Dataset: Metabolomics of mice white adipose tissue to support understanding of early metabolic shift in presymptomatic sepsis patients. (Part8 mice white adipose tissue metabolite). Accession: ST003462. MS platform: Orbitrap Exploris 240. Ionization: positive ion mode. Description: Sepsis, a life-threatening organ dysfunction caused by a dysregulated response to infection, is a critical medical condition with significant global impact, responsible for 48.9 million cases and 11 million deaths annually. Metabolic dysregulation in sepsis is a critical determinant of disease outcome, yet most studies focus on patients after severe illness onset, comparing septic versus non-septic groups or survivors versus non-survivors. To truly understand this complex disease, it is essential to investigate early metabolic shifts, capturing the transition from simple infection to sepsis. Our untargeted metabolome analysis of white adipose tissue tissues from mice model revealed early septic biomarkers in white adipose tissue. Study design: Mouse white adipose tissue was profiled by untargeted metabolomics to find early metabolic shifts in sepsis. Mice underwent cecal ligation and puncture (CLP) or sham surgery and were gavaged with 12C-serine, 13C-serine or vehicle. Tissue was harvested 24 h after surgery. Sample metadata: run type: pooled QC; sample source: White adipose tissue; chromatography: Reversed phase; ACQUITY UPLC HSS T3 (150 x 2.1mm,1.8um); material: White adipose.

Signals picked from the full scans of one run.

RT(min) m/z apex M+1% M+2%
7.95 620.291 7.7e5 - -
7.95 361.327 6.7e5 - -
7.95 87.077 2.5e5 - -
7.95 183.174 1.8e5 - -
7.95 181.159 1.5e5 - -
7.95 378.813 1.1e5 - -
7.95 255.195 1.1e5 - -
7.96 314.850 3.4e5 - -
7.96 396.274 3.4e5 - -
7.96 340.348 2.9e5 - -
7.96 263.164 2.6e5 - -
7.96 163.075 2.4e5 - -
7.96 179.143 1.7e5 - -
7.96 283.190 1.7e5 - -
7.97 177.127 8.0e5 - -
7.97 97.101 5.6e5 - -
7.97 135.080 4.9e5 - -
7.97 179.107 4.8e5 - -
7.97 277.179 3.8e5 - -
7.97 203.128 2.7e5 - -
7.97 221.117 1.8e5 - -
7.97 71.086 1.3e5 - -
7.99 309.204 6.5e5 - -
7.99 427.317 3.5e5 - -
7.99 205.159 3.3e5 - -
7.99 187.148 2.9e5 - -
7.99 169.086 1.7e5 - -
7.99 382.296 1.7e5 - -
7.99 449.299 1.4e5 - -
7.99 153.091 1.1e5 - -
7.99 228.232 1.1e5 - -
8.00 173.117 1.3e5 - -
8.01 228.269 7.6e5 - -
8.01 309.254 5.8e5 - -
8.01 213.148 3.5e5 - -
8.01 285.206 3.2e5 - -
8.01 534.291 3.0e5 - -
8.01 307.188 2.9e5 - -
8.01 194.115 2.2e5 - -
8.01 227.127 2.1e5 - -
